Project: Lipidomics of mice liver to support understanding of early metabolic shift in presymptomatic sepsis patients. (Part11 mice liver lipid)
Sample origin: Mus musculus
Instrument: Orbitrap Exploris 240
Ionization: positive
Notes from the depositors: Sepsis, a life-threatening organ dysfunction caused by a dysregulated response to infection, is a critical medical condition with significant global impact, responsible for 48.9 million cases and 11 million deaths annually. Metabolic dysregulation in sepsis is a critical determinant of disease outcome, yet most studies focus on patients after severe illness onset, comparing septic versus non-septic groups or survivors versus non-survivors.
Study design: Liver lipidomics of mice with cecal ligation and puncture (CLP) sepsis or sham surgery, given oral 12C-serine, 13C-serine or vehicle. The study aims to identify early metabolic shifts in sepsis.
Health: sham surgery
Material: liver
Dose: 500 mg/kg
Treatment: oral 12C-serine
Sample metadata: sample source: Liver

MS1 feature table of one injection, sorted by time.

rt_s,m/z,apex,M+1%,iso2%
833,698.255,3.0e6,58,44
833,684.569,1.5e6,40,-
833,1115.360,5.5e5,-,-
833,705.687,5.4e5,-,-
833,1356.254,4.7e5,-,-
834,628.603,3.1e6,46,-
834,719.702,2.9e6,48,-
835,642.580,3.9e6,53,-
835,1079.291,1.6e6,-,-
835,1117.332,1.5e6,-,-
835,1285.274,1.3e6,-,-
835,602.587,1.3e6,-,-
835,1287.271,1.1e6,-,-
835,1236.357,9.7e5,-,-
835,1119.330,8.6e5,-,-
835,445.120,6.5e5,-,-
836,355.070,3.7e6,37,-
836,203.086,3.6e6,-,-
836,1185.306,3.5e6,-,-
836,359.029,3.3e6,30,-
836,1312.194,3.2e6,69,35
836,1247.357,3.1e6,-,-
836,1172.306,2.8e6,103,108
836,1224.529,2.8e6,-,-
836,299.062,2.4e6,27,-
836,268.978,2.3e6,-,-
836,1205.325,1.9e6,101,88
836,1086.321,1.9e6,85,70
836,1246.358,1.3e6,-,-
836,305.342,1.3e6,-,-
836,1342.335,1.1e6,-,-
836,429.089,1.1e6,-,-
836,305.092,1.1e6,-,-
836,1157.182,1.0e6,76,-
836,1366.258,1.0e6,-,-
836,281.051,9.8e5,-,-
836,1140.208,9.7e5,-,-
836,225.043,9.3e5,-,-
836,694.690,8.0e5,-,-
836,750.559,7.4e5,-,-
836,1280.319,6.9e5,-,-
836,1261.374,3.6e6,-,-
836,1310.195,2.3e6,103,-
836,1367.258,1.9e6,129,80
836,1141.209,1.7e6,-,-
836,1162.283,1.5e6,108,-
836,1103.318,1.5e6,106,-
836,305.081,1.2e6,-,-
836,305.841,1.2e6,-,-
836,305.591,1.2e6,-,-
836,1234.357,1.1e6,-,-
836,765.577,8.7e5,-,-
836,308.026,8.3e5,-,-
837,285.010,2.5e6,-,-
837,739.553,8.3e5,-,-
837,1156.182,7.9e5,-,-
838,1382.290,3.3e6,132,-
838,1442.256,2.2e6,-,-
838,764.573,1.0e6,-,-
838,1073.368,9.3e5,-,-
838,819.225,3.9e6,78,45
838,1082.379,2.9e6,80,69
838,1041.481,2.0e6,-,-
838,1041.191,1.7e6,92,-
838,1446.257,1.6e6,89,-
838,1332.224,1.5e6,-,-
838,1242.170,1.5e6,-,-
838,964.252,1.4e6,82,50
838,937.306,1.4e6,-,-
838,938.305,1.4e6,54,-
838,1279.224,1.3e6,95,-
838,999.288,1.2e6,90,72
838,1067.348,1.1e6,-,-
838,963.253,9.0e5,-,-
838,828.650,7.3e5,-,-
838,565.647,7.3e5,-,-
839,1114.342,3.7e6,-,-
839,1112.339,2.7e6,98,-
839,982.296,1.9e6,69,74
839,1286.271,1.3e6,-,-
839,1081.361,1.2e6,-,-
839,1264.205,1.1e6,109,-
839,1415.223,7.3e5,-,-
839,1371.363,6.2e5,-,-
839,1195.229,3.8e5,-,-
839,760.463,2.8e5,-,-
840,664.588,2.5e6,40,-
840,669.543,2.0e6,46,-
840,1322.322,1.5e6,125,-
840,1392.188,1.1e6,57,-
840,1252.223,7.4e5,-,-
840,685.517,6.8e5,-,-
840,537.535,3.6e5,-,-
840,610.184,3.3e5,-,-
840,611.185,3.0e5,-,-
840,1116.340,1.7e6,86,-
840,1310.301,6.3e5,57,46
840,686.440,5.7e5,-,-
840,701.409,5.3e5,-,-
840,744.242,5.1e5,-,-
840,1159.366,4.8e5,-,-
840,665.460,4.6e5,-,-
840,1158.365,3.8e5,-,-
841,966.316,8.6e5,86,61
841,1140.733,4.7e5,-,-
841,1283.305,3.6e5,-,-
841,484.384,3.2e5,-,-
841,1217.237,2.8e5,-,-
842,1133.348,3.8e6,-,-
842,1079.239,1.5e6,-,-
842,1203.224,1.4e6,-,-
842,1197.140,1.1e6,113,-
842,1202.226,1.0e6,-,-
842,300.145,6.3e5,-,-
842,949.199,5.4e5,81,77
842,1120.331,5.2e5,-,-
842,1346.239,3.2e5,-,-
842,1192.234,2.8e5,-,-
842,528.410,2.7e5,-,-
842,1080.237,2.3e6,91,55
842,1102.317,2.0e6,100,102
842,1095.216,1.8e6,85,83
842,1208.296,1.8e6,-,-
842,1161.183,1.2e6,51,44
842,1159.184,9.1e5,77,-
842,1284.271,8.7e5,-,-
842,1372.363,7.1e5,-,-
842,1039.250,6.7e5,-,-
842,1136.344,5.4e5,-,-
842,1185.158,4.4e5,-,-
842,848.515,2.7e5,-,-
843,593.598,8.1e5,45,-
843,666.687,7.1e5,50,-
843,1042.254,3.2e5,-,-
843,1101.302,3.1e5,-,-
843,1448.160,2.9e5,-,-
844,968.225,1.7e6,55,29
844,967.226,1.7e6,-,-
844,966.226,1.6e6,-,-
844,685.436,1.2e6,-,-
844,1227.297,9.2e5,70,-
844,1022.290,2.7e5,-,-
844,1024.289,2.6e5,-,-
844,1132.273,2.7e5,81,-
845,269.226,6.5e5,-,-
845,666.641,3.2e5,-,-
846,656.595,3.4e6,46,11
846,1158.288,2.8e6,98,95
846,616.603,1.2e6,47,-
846,707.703,1.2e6,48,-
846,1137.172,9.8e5,100,66
846,1143.268,9.3e5,-,-
846,1141.212,9.0e5,-,-
846,1142.262,5.9e5,-,-
846,1155.182,5.8e5,-,-
846,1298.352,4.9e5,64,62
846,638.656,4.0e5,-,-
847,1206.301,3.7e6,115,-
847,1331.225,3.1e6,-,-
847,1190.310,1.6e6,101,100
847,1250.225,1.0e6,108,-
847,1140.216,7.0e5,-,-
847,1142.194,6.0e5,-,-
847,672.568,5.7e5,39,-
847,1157.183,5.5e5,-,-
847,1100.219,5.2e5,79,63
847,982.252,5.0e5,-,-
847,1249.339,4.7e5,-,-
847,1157.269,3.8e5,-,-
847,1124.195,3.6e5,97,-
847,1228.221,3.6e5,-,-
847,984.250,3.2e5,-,-
848,1263.356,1.4e6,79,69
848,608.598,1.3e6,51,-
848,1262.356,9.8e5,-,-
848,1024.340,9.1e5,103,78
848,1053.372,5.9e5,106,-
848,1052.372,5.1e5,-,-
848,1307.291,2.9e5,-,-
848,630.580,1.3e6,39,-
848,1354.253,9.7e5,102,97
848,1419.279,5.9e5,-,-
848,590.587,5.9e5,-,-
848,1349.156,4.3e5,-,-
848,1038.352,4.3e5,-,-
848,681.687,3.5e5,-,-
848,1017.239,3.3e5,98,-
848,1348.155,2.9e5,-,-
849,1184.417,8.1e5,-,-
849,1295.291,6.1e5,86,-
849,1233.374,6.0e5,-,-
849,1182.415,5.8e5,108,-
849,624.236,3.9e5,-,-
849,1253.333,3.9e5,-,-
849,702.413,2.8e5,-,-
850,1225.302,3.2e6,109,79
850,1206.232,2.5e6,59,-
850,722.527,1.4e6,-,-
850,770.258,8.5e5,63,53
850,1202.226,7.9e5,117,-
